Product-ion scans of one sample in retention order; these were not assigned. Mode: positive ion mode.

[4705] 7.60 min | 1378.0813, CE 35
126.054(25)
138.054(24)
149.609(13)
167.033(14)
186.076(25)
204.086(32)
274.092(97)
292.102(29)
1026.557(39)
1027.560(20)
1272.047(14)
1294.907(18)
1295.198(14)
1313.488(14)
1336.203(31)
1336.350(53)
1336.493(58)
1336.639(63)
1336.781(62)
1336.929(57)
1337.073(19)
1378.078(100)

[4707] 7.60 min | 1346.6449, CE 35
126.055(18)
138.055(16)
144.065(15)
186.076(24)
204.086(30)
274.092(64)
292.103(24)
1097.595(29)
1098.597(16)
1281.621(15)
1281.764(19)
1281.909(27)
1282.052(17)
1282.195(29)
1282.341(15)
1304.913(25)
1305.057(39)
1305.203(35)
1305.347(33)
1305.489(24)
1305.635(20)
1346.642(100)

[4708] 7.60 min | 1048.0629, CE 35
126.055(22)
138.055(21)
144.065(14)
161.092(17)
186.076(30)
189.087(13)
204.086(50)
217.082(21)
274.092(100)
275.095(16)
292.103(30)
366.139(14)
997.265(15)
997.488(15)

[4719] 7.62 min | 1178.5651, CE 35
126.055(25)
138.054(21)
178.289(28)
186.076(26)
204.086(40)
217.081(18)
274.092(100)
292.103(34)
1097.594(27)
1098.596(16)
1121.669(16)
1121.798(30)
1121.923(28)
1122.047(25)
1122.172(31)
1122.299(16)
1142.052(22)
1142.177(21)
1142.302(33)
1142.431(24)
1178.567(40)

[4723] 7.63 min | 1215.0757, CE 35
126.055(16)
138.055(13)
167.033(14)
178.288(36)
186.076(19)
197.044(11)
204.086(27)
217.081(11)
274.092(100)
275.095(13)
292.103(35)
1097.595(19)
1098.598(13)
1178.310(15)
1178.440(25)
1178.566(25)
1178.692(26)
1178.816(23)
1178.941(15)
1215.076(33)

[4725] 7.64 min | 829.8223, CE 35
120.080(2)
129.102(5)
178.284(2)
187.107(2)
213.086(2)
816.440(1)
816.692(2)
816.938(3)
817.064(7)
817.190(2)
817.316(5)
817.443(2)
822.444(1)
823.942(2)
825.815(2)
825.934(2)
827.312(2)
827.443(2)
827.568(4)
827.689(2)
827.818(2)
829.820(100)

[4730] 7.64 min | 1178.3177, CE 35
126.055(27)
138.055(27)
144.065(16)
186.076(31)
204.086(48)
274.092(100)
292.102(44)
366.139(19)
1097.593(31)
1121.667(35)
1121.793(40)
1121.920(26)
1122.044(23)
1122.168(24)
1122.295(24)
1141.924(18)
1142.050(26)
1142.175(36)
1142.301(19)
1142.425(18)
1142.556(19)
1178.311(34)

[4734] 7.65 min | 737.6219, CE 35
120.080(3)
129.102(3)
178.286(2)
187.107(2)
213.087(1)
724.500(2)
726.170(3)
726.280(5)
726.391(5)
726.501(5)
726.616(2)
726.725(4)
728.060(2)
732.733(2)
732.841(3)
735.506(4)
735.616(3)
735.728(3)
735.840(5)
735.951(2)
736.056(2)
737.619(100)

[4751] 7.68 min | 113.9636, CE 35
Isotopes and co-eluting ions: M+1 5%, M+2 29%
40.987(8)
41.038(5)
42.034(14)
43.018(2)
43.054(1)
44.013(3)
44.049(5)
55.054(2)
58.998(7)
62.024(9)
68.049(3)
69.070(2)
71.029(100)
72.937(2)
73.047(1)
79.054(1)
80.034(18)
82.013(9)
86.060(1)
91.001(1)
96.081(1)
100.024(4)

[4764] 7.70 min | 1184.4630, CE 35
120.080(23)
126.055(17)
130.049(16)
136.075(16)
138.054(23)
144.065(16)
147.076(26)
186.076(26)
204.086(34)
248.123(31)
274.092(44)
416.213(100)
440.213(18)
702.340(19)
1147.699(23)
1147.826(25)
1147.947(17)
1148.196(21)
1148.544(17)
1181.961(18)
1182.336(37)
1184.463(64)

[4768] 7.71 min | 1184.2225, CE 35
120.080(14)
138.054(20)
144.065(13)
147.076(20)
186.076(14)
204.086(30)
248.123(23)
274.091(31)
292.103(15)
366.139(16)
398.204(16)
416.213(66)
702.341(15)
1137.963(19)
1144.335(15)
1147.688(18)
1147.825(35)
1148.071(18)
1148.322(16)
1164.035(22)
1181.953(19)
1184.213(100)

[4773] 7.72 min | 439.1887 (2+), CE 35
85.028(4)
113.023(2)
127.035(29)
175.584(6)
188.592(8)
194.592(5)
273.619(8)
308.136(45)
308.637(15)
314.135(4)
338.161(3)
342.167(57)
342.668(24)
344.145(3)
351.172(100)
351.673(41)
392.208(6)
406.223(3)
439.188(9)
460.270(3)
546.230(6)
614.292(3)

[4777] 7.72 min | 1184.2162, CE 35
120.080(16)
126.055(24)
138.054(32)
147.076(19)
149.598(22)
149.608(37)
149.618(41)
149.628(24)
186.076(21)
204.086(47)
248.124(18)
274.092(47)
366.138(21)
416.213(61)
1147.697(29)
1148.073(26)
1166.975(18)
1182.329(21)
1184.211(100)

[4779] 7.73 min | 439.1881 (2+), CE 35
85.028(5)
127.035(40)
175.584(7)
188.592(8)
194.592(6)
273.619(9)
274.121(4)
308.135(47)
308.637(25)
309.138(4)
314.135(5)
342.167(61)
342.668(35)
343.169(7)
344.145(4)
351.172(100)
351.673(65)
352.174(16)
392.207(7)
439.188(8)
460.270(4)
546.230(8)

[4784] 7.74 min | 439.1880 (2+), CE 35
85.028(5)
113.023(4)
127.035(29)
128.038(7)
175.584(5)
178.292(8)
188.592(4)
189.093(4)
274.120(4)
308.135(15)
308.637(37)
309.138(8)
314.637(4)
342.166(11)
342.668(58)
343.169(19)
351.171(16)
351.673(100)
352.174(31)
352.676(5)
547.233(7)
615.295(4)

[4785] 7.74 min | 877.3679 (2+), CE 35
127.035(1)
178.289(3)
278.109(1)
344.145(2)
370.160(2)
405.215(1)
546.230(4)
614.293(6)
615.263(2)
632.304(1)
665.314(1)
683.325(14)
701.336(100)
877.368(14)

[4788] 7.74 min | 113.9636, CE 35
40.987(8)
41.038(4)
42.034(14)
43.018(3)
43.054(1)
44.013(3)
44.049(5)
58.998(7)
62.024(10)
68.049(3)
69.070(2)
71.029(100)
72.937(2)
73.046(2)
77.008(1)
79.054(2)
80.034(17)
82.013(9)
91.001(2)
91.057(2)
96.081(1)
100.024(3)

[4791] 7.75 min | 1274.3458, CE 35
119.081(2)
129.102(7)
136.076(3)
141.577(3)
141.593(4)
141.609(4)
141.624(4)
141.640(3)
226.119(5)
230.114(11)
354.178(4)
358.173(7)
462.220(6)
469.205(3)
575.305(4)
761.405(5)
874.488(4)
1253.489(2)
1272.064(3)
1272.207(3)
1272.350(3)
1274.352(100)

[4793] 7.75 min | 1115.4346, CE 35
120.081(21)
129.102(29)
148.060(34)
230.114(26)
358.172(21)
462.220(41)
575.304(27)
761.404(34)
874.488(37)
875.490(17)
1096.801(29)
1096.924(30)
1097.052(21)
1097.175(18)
1113.057(16)
1115.432(100)

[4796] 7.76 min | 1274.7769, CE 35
119.081(3)
129.102(9)
136.076(4)
141.577(3)
141.593(5)
141.609(5)
141.625(5)
141.641(4)
226.119(5)
230.114(12)
354.178(4)
358.173(8)
462.220(6)
469.204(3)
575.304(5)
761.404(6)
874.487(4)
1268.212(4)
1272.063(4)
1272.203(4)
1272.350(4)
1274.779(100)

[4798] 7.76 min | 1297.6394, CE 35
129.102(6)
144.165(4)
144.181(4)
144.197(4)
178.284(5)
178.294(4)
226.118(5)
230.113(10)
354.176(3)
358.171(7)
462.219(6)
575.303(3)
761.402(4)
874.484(4)
1294.636(5)
1294.922(7)
1295.065(7)
1295.213(10)
1295.358(4)
1295.494(6)
1295.641(3)
1297.641(100)

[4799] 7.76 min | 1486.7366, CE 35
119.081(4)
120.081(3)
129.102(9)
165.155(3)
165.173(5)
165.192(5)
165.210(5)
165.228(4)
195.076(3)
226.119(7)
230.114(15)
337.151(3)
354.178(6)
358.172(8)
462.220(7)
469.204(5)
575.304(5)
598.248(3)
729.287(4)
761.404(4)
1483.901(3)
1486.738(100)

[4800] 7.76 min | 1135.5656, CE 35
120.080(13)
129.102(13)
148.060(16)
149.607(10)
149.617(11)
230.113(14)
358.171(15)
462.219(16)
575.302(12)
761.402(19)
874.485(14)
1093.922(9)
1116.926(11)
1117.055(14)
1117.180(16)
1117.304(11)
1117.682(9)
1133.048(13)
1133.182(12)
1133.308(15)
1133.559(12)
1135.562(100)

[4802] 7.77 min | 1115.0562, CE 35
120.080(29)
129.102(42)
148.060(48)
230.113(36)
358.171(32)
462.219(59)
575.302(42)
761.402(60)
874.485(59)
1096.548(38)
1096.674(28)
1096.798(37)
1096.920(32)
1097.046(41)
1097.177(32)
1113.305(30)
1115.053(100)

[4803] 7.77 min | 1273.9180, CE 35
129.102(22)
141.561(10)
141.577(18)
141.593(24)
141.600(9)
141.608(19)
226.118(13)
230.113(35)
354.177(12)
358.171(20)
462.219(20)
469.203(11)
575.302(19)
761.402(20)
874.484(16)
1253.339(14)
1268.052(19)
1271.770(12)
1271.915(14)
1272.060(19)
1272.202(16)
1273.915(100)

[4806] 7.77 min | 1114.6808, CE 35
120.080(32)
129.102(38)
148.060(44)
178.283(77)
178.293(100)
230.113(34)
358.171(34)
462.218(49)
575.303(34)
761.401(54)
874.484(60)
875.488(27)
1096.922(46)
1097.053(33)
1097.418(37)

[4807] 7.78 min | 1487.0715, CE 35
119.081(4)
129.102(12)
165.173(6)
165.191(7)
165.210(7)
165.228(6)
165.247(4)
178.288(12)
226.118(8)
230.113(16)
354.176(6)
358.172(9)
462.219(9)
469.203(7)
575.302(6)
598.246(4)
729.285(4)
761.402(6)
874.482(4)
1479.566(4)
1483.889(4)
1487.074(100)

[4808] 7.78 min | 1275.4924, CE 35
129.102(43)
136.075(21)
141.641(23)
141.656(32)
141.673(21)
178.285(22)
226.118(22)
230.113(77)
358.172(28)
462.219(42)
575.302(23)
761.401(39)
1242.334(22)
1253.626(27)
1253.773(24)
1253.911(31)
1268.480(55)
1269.058(22)
1272.342(38)
1272.489(54)
1272.626(22)
1275.493(100)

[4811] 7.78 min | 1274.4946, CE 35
129.102(6)
141.593(3)
141.608(4)
141.624(3)
141.640(3)
178.291(9)
226.118(4)
230.113(10)
358.172(5)
462.219(7)
469.203(3)
575.302(5)
761.401(5)
874.483(4)
1242.607(3)
1253.339(4)
1268.205(3)
1271.772(4)
1272.202(5)
1272.345(3)
1272.483(3)
1274.490(100)

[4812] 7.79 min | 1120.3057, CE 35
120.080(10)
129.102(14)
138.055(10)
148.060(16)
178.290(34)
204.086(12)
230.113(14)
358.172(15)
462.219(21)
575.303(13)
674.372(11)
761.400(18)
1090.531(11)
1096.407(10)
1117.927(17)
1118.050(15)
1118.290(14)
1118.422(11)
1118.671(12)
1120.302(100)

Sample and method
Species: Homo sapiens
MS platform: Thermo Orbitrap Fusion Lumos Tribrid
Method: reversed-phase positive
Material: bone marrow serum
Time: day 28 after CAR T infusion
Clinical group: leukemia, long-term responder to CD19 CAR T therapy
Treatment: CD19 CAR T cell therapy
Sample: outcome: Long-term responders
Data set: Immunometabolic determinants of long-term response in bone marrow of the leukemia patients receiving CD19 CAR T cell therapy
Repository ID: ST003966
